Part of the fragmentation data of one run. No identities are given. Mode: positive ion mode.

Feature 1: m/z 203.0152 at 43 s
87.975 / 100
104.999 / 63
203.015 / 62
142.983 / 39
70.065 / 19
117.000 / 11
116.067 / 10
160.009 / 10
88.085 / 9
158.129 / 7
62.982 / 6
71.061 / 4
185.989 / 4
72.081 / 2
158.092 / 2
133.096 / 1
118.083 / 1
179.856 / 1

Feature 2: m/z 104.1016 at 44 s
104.102 / 100
60.081 / 30
58.065 / 15
87.042 / 1
87.098 / 1
86.059 / 1
68.086 / 1
57.034 / 1
69.070 / 1
68.087 / 1

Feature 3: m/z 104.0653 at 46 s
60.081 / 100
58.065 / 50
104.065 / 19
59.073 / 3
86.059 / 3
87.042 / 3
69.070 / 2
57.034 / 2

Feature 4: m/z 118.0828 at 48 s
118.083 / 100
59.073 / 21
58.065 / 19
62.074 / 2

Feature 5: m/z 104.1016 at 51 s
104.102 / 100
60.081 / 29
58.065 / 22
59.073 / 1
62.060 / 1
86.059 / 1
87.098 / 1

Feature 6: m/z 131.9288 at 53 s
90.901 / 100
131.929 / 13
115.091 / 12
108.910 / 6
73.084 / 5
72.081 / 4
58.065 / 3
59.073 / 3
84.080 / 1
72.045 / 1
87.098 / 1
73.048 / 1

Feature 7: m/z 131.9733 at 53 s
90.901 / 100
115.091 / 12
73.084 / 7
108.910 / 6
58.065 / 5
59.073 / 4
72.081 / 3
87.098 / 1
114.088 / 1
72.045 / 1
73.048 / 1

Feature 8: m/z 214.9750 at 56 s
204.991 / 100
186.980 / 41
188.996 / 13
126.957 / 11
170.985 / 10
144.969 / 7
142.004 / 6
141.000 / 5
214.975 / 4
159.030 / 4
72.937 / 3
184.964 / 3
158.027 / 3
101.958 / 3
53.039 / 3
56.943 / 3
90.945 / 2
84.080 / 2

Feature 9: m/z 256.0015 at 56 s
204.991 / 100
186.980 / 38
232.985 / 33
214.975 / 25
188.996 / 13
170.985 / 10
86.095 / 5
126.957 / 4
223.001 / 4
184.964 / 3
227.981 / 3
144.970 / 2
72.937 / 2
245.993 / 2
70.029 / 2
90.945 / 2
159.969 / 2
141.959 / 2

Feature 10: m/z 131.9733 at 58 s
90.901 / 100
108.910 / 7
115.091 / 6
73.084 / 5
58.065 / 3
72.081 / 3
59.073 / 3

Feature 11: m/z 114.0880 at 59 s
72.937 / 100
114.088 / 45
90.945 / 18
72.081 / 5
69.070 / 3
72.044 / 3
79.054 / 3
96.077 / 3
55.055 / 2
60.045 / 2
108.954 / 1
97.007 / 1

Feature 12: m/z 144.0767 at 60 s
98.067 / 100
144.077 / 67
116.968 / 15
114.953 / 4
84.080 / 3
58.943 / 3
85.064 / 2
69.045 / 2
85.083 / 2
117.976 / 2
60.081 / 2
98.957 / 2
67.054 / 2
56.050 / 2
72.937 / 1
57.935 / 1
113.960 / 1
132.966 / 1

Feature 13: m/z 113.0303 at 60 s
113.030 / 100
70.029 / 45
96.004 / 27
95.021 / 3

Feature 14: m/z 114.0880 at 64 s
72.937 / 100
114.088 / 38
90.945 / 18
72.081 / 4
69.070 / 3
96.077 / 3
79.054 / 3
97.007 / 2
55.055 / 2
72.045 / 2
71.032 / 2
60.045 / 1

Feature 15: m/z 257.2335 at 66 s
257.233 / 100
86.095 / 90
145.134 / 22
128.105 / 18
103.118 / 9
114.088 / 5
172.144 / 5
69.070 / 4
72.045 / 4
240.207 / 3
155.118 / 2
84.080 / 2
72.081 / 1
60.045 / 1
113.103 / 1
100.071 / 1
86.059 / 1
140.068 / 1

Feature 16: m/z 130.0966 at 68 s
98.067 / 100
71.049 / 55
84.080 / 36
130.097 / 18
84.043 / 11
56.050 / 10
70.065 / 2
86.095 / 2
69.070 / 1
88.074 / 1
69.045 / 1
72.937 / 1

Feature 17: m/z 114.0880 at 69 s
72.937 / 100
114.088 / 43
90.945 / 16
72.081 / 12
72.045 / 5
79.054 / 4
55.055 / 4
60.045 / 3
97.072 / 2
86.059 / 2
69.070 / 2
96.077 / 1
68.050 / 1
95.909 / 1

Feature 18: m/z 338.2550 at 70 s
338.255 / 100
140.082 / 32
225.171 / 31
98.092 / 17
114.088 / 7
85.075 / 5
194.129 / 5
198.160 / 4
72.081 / 4
253.166 / 3
86.095 / 3
72.045 / 2
141.102 / 1
128.080 / 1
60.045 / 1
70.065 / 1

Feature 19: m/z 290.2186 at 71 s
173.140 / 100
118.083 / 37
114.088 / 22
156.113 / 14
113.103 / 8
58.065 / 4
115.083 / 4
72.081 / 2
131.117 / 2
72.045 / 1
84.043 / 1

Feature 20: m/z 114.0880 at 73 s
72.937 / 100
114.088 / 38
90.945 / 16
79.054 / 5
72.045 / 4
86.059 / 4
72.081 / 4
96.077 / 3
69.070 / 3
55.018 / 2
60.045 / 1
108.954 / 1
100.938 / 1
97.024 / 1

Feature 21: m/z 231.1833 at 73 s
100.071 / 100
101.074 / 74
115.091 / 7
114.088 / 7
214.163 / 6
72.045 / 6
73.048 / 2
72.081 / 2
58.065 / 2
213.179 / 1
73.084 / 1
172.152 / 1

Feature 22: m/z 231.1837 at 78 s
100.071 / 100
101.074 / 73
115.091 / 8
114.088 / 7
72.045 / 7
214.163 / 6
72.081 / 3
73.048 / 2
213.179 / 2
58.065 / 2
73.084 / 1

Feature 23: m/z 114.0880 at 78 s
72.937 / 100
114.088 / 40
90.945 / 20
72.081 / 4
79.054 / 4
96.077 / 3
69.070 / 2
72.045 / 1
108.954 / 1
55.055 / 1

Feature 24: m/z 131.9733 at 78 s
90.901 / 100
108.910 / 7
122.017 / 5
115.091 / 4
98.999 / 3
73.084 / 3
72.081 / 2
72.045 / 2
72.930 / 2
90.938 / 2
126.923 / 1
108.947 / 1
104.044 / 1
72.937 / 1
107.946 / 1
125.959 / 1

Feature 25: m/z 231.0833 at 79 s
100.071 / 100
101.074 / 75
72.045 / 8
114.088 / 8
115.091 / 7
214.163 / 6
73.048 / 3
72.081 / 2
58.065 / 2
172.152 / 1
213.179 / 1
132.120 / 1
73.084 / 1

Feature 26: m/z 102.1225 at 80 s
102.123 / 100
60.081 / 48
74.097 / 8
58.065 / 8
60.045 / 5
56.050 / 2
85.027 / 2
72.081 / 2
74.060 / 2
97.003 / 1
78.997 / 1
84.043 / 1
74.024 / 1
53.003 / 1
85.064 / 1
56.965 / 1
90.998 / 1
70.065 / 1

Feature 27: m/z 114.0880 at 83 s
72.937 / 100
114.088 / 48
90.945 / 17
69.070 / 6
70.073 / 4
79.054 / 4
96.077 / 3
87.098 / 2
72.081 / 2
85.083 / 2
97.060 / 2
72.045 / 1
86.095 / 1

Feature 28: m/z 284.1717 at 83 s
100.071 / 100
168.077 / 39
284.172 / 38
97.072 / 7
117.099 / 6
171.149 / 6
72.045 / 5
267.145 / 4
58.065 / 2
86.095 / 2
70.065 / 1
84.080 / 1
72.081 / 1
99.087 / 1

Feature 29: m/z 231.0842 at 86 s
100.071 / 100
101.074 / 70
115.091 / 7
114.088 / 7
214.163 / 6
72.045 / 5
231.084 / 3
73.048 / 3
72.081 / 2
58.065 / 2
213.179 / 2
172.153 / 1
73.084 / 1
132.120 / 1

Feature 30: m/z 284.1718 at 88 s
100.071 / 100
284.172 / 39
168.077 / 36
97.072 / 6
86.095 / 6
117.099 / 6
171.149 / 5
72.045 / 4
267.145 / 4
182.093 / 2
70.065 / 2
72.081 / 2
114.088 / 2
58.065 / 1
84.080 / 1

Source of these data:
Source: Caenorhabditis elegans
Instrument: Q Exactive HF
Preparation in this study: Methanol extraction of lyophilized worm pellets or spent medium; Vanquish UHPLC, Hypersil GOLD C18, water-acetonitrile with 0.1% formic acid; Q Exactive HF, positive mode, MS2 acquisition.
This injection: method: positive ion mode; material: spent medium (exo-metabolome); genotype: cest-33 mutant
Title: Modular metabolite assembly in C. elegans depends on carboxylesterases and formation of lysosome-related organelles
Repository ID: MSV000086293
